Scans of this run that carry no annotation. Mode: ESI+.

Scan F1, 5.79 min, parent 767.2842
mass_to_charge <- c(159.087, 165.050, 191.964, 205.022, 207.058, 208.061, 209.033, 220.058, 221.030, 226.946, 232.051, 233.015, 240.056, 248.036, 249.028, 250.053, 264.034, 266.049, 267.050, 270.972, 278.051, 290.949, 292.025, 293.034, 313.046, 329.187, 391.131, 392.149)
abundance <- c(82, 68, 82, 68, 84, 70, 129, 264, 82, 71, 67, 102, 102, 392, 73, 146, 293, 1000, 205, 68, 122, 70, 264, 74, 101, 68, 364, 99)

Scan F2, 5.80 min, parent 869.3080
mass_to_charge <- c(128.957, 207.104, 226.952, 227.012, 236.052, 248.095, 265.817, 318.145, 331.930, 381.139, 385.761, 399.171, 413.175, 433.118, 435.139, 437.184, 438.197, 448.167, 463.031, 479.125, 479.710, 608.911, 691.491, 770.163, 807.244, 818.675, 827.554, 869.312)
abundance <- c(428, 462, 462, 454, 344, 403, 361, 378, 412, 361, 336, 353, 605, 496, 353, 437, 353, 336, 353, 630, 378, 403, 471, 336, 336, 403, 344, 1000)

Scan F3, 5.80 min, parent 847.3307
mass_to_charge <- c(100.106, 158.967, 223.060, 224.053, 233.061, 259.073, 260.059, 266.047, 276.014, 277.079, 292.090, 326.012, 359.160, 376.147, 425.121, 427.100, 466.197, 473.180, 473.856, 515.877, 571.235, 637.423, 685.934, 725.703, 767.348, 783.253, 809.046, 810.303)
abundance <- c(328, 336, 951, 484, 402, 1000, 328, 394, 410, 328, 328, 443, 426, 385, 443, 369, 410, 336, 336, 344, 434, 336, 361, 426, 369, 369, 418, 336)

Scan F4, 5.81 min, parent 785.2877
mass_to_charge <- c(100.110, 118.939, 127.993, 129.036, 205.026, 220.060, 248.037, 249.040, 250.053, 264.033, 265.031, 266.048, 267.048, 268.043, 278.049, 281.061, 282.048, 292.028, 293.029, 295.081, 309.052, 310.056, 358.815, 377.150, 391.133, 392.129, 393.128, 394.136)
abundance <- c(72, 47, 44, 47, 70, 132, 430, 74, 201, 262, 127, 1000, 209, 125, 95, 83, 59, 425, 92, 46, 121, 70, 44, 54, 511, 76, 70, 44)

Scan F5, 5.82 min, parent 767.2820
mass_to_charge <- c(177.022, 190.051, 192.061, 205.015, 208.061, 220.060, 221.063, 229.110, 232.005, 232.063, 239.035, 248.037, 249.043, 250.051, 264.032, 265.037, 266.047, 267.050, 268.046, 281.058, 282.043, 292.027, 293.032, 309.053, 375.136, 377.156, 391.133, 392.136)
abundance <- c(40, 30, 37, 41, 39, 223, 30, 33, 30, 31, 51, 495, 114, 179, 486, 51, 1000, 137, 83, 76, 78, 376, 80, 70, 40, 49, 328, 159)

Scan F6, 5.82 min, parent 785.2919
mass_to_charge <- c(96.083, 126.104, 185.823, 192.075, 220.058, 221.070, 248.036, 249.035, 250.054, 260.062, 264.032, 265.040, 266.046, 267.051, 268.048, 269.037, 278.049, 282.050, 291.159, 292.029, 292.066, 293.033, 309.057, 343.133, 377.142, 391.133, 392.131, 393.130)
abundance <- c(56, 56, 56, 89, 81, 100, 280, 109, 228, 57, 607, 102, 1000, 158, 118, 80, 82, 86, 56, 425, 65, 113, 82, 80, 70, 912, 113, 107)

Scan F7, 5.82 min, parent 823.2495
mass_to_charge <- c(107.905, 107.967, 217.121, 242.910, 246.069, 288.915, 320.912, 339.163, 350.889, 369.040, 373.834, 434.175, 446.113, 504.239, 508.054, 555.039, 571.096, 603.824, 625.002, 627.786, 639.097, 725.129, 731.095, 740.657, 805.222, 806.239, 807.291, 823.250)
abundance <- c(336, 384, 256, 208, 288, 256, 208, 304, 264, 248, 296, 424, 304, 216, 208, 344, 264, 272, 352, 352, 200, 216, 224, 248, 208, 296, 280, 1000)

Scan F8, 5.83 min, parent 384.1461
mass_to_charge <- c(106.009, 106.040, 109.090, 111.081, 133.036, 134.076, 137.030, 138.076, 143.069, 156.090, 159.105, 163.887, 164.002, 175.064, 177.023, 192.062, 208.019, 208.056, 220.060, 221.065, 232.059, 235.071, 248.044, 250.053, 251.063, 264.038, 306.036, 343.140)
abundance <- c(277, 245, 234, 304, 234, 223, 299, 245, 223, 255, 212, 288, 245, 212, 212, 266, 239, 245, 1000, 245, 467, 261, 255, 891, 413, 424, 245, 250)

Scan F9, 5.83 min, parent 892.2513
mass_to_charge <- c(107.967, 227.951, 230.081, 233.098, 288.928, 294.937, 301.150, 362.940, 370.145, 406.284, 437.108, 449.136, 450.098, 451.095, 472.885, 484.034, 603.843, 623.848, 709.362, 736.725, 779.369, 789.265, 806.211, 807.259, 807.359, 808.276, 809.279, 876.794)
abundance <- c(450, 450, 417, 417, 406, 352, 472, 439, 374, 417, 450, 406, 374, 505, 374, 439, 483, 549, 363, 396, 450, 747, 385, 1000, 396, 736, 461, 385)

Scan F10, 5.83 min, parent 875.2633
mass_to_charge <- c(160.090, 258.082, 284.051, 289.148, 300.970, 383.134, 383.139, 383.172, 412.122, 437.004, 449.098, 474.813, 480.058, 484.880, 605.282, 617.773, 665.102, 680.720, 685.308, 726.947, 729.041, 789.285, 789.358, 807.265, 808.258, 809.239, 810.296, 823.196)
abundance <- c(232, 217, 172, 182, 256, 340, 291, 256, 212, 182, 182, 182, 172, 192, 177, 187, 177, 202, 172, 187, 212, 217, 167, 1000, 562, 320, 167, 177)

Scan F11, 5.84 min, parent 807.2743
mass_to_charge <- c(107.967, 135.004, 216.009, 218.091, 230.040, 231.097, 241.068, 256.060, 257.074, 258.071, 259.077, 284.052, 286.071, 289.062, 375.045, 376.147, 381.142, 382.152, 383.158, 415.125, 447.104, 448.103, 449.113, 537.389, 707.179, 789.258, 790.253, 807.270)
abundance <- c(34, 33, 33, 35, 39, 39, 37, 136, 35, 174, 58, 46, 33, 82, 35, 55, 122, 78, 335, 91, 183, 114, 41, 34, 40, 146, 91, 1000)

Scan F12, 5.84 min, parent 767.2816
mass_to_charge <- c(149.165, 202.074, 208.063, 219.091, 220.061, 239.035, 248.037, 249.042, 250.049, 251.054, 252.044, 264.035, 265.039, 266.048, 267.052, 268.051, 281.058, 282.047, 292.029, 293.034, 309.047, 375.125, 377.153, 377.189, 378.173, 391.132, 392.131, 630.654)
abundance <- c(49, 49, 51, 43, 260, 62, 485, 151, 119, 50, 44, 557, 91, 1000, 182, 129, 50, 99, 308, 44, 138, 73, 48, 44, 46, 430, 110, 49)

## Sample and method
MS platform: maXis
Run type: standard
Method: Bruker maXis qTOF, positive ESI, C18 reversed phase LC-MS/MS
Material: natural product library compound MLS000737867
Title: NIH Natural Products Library
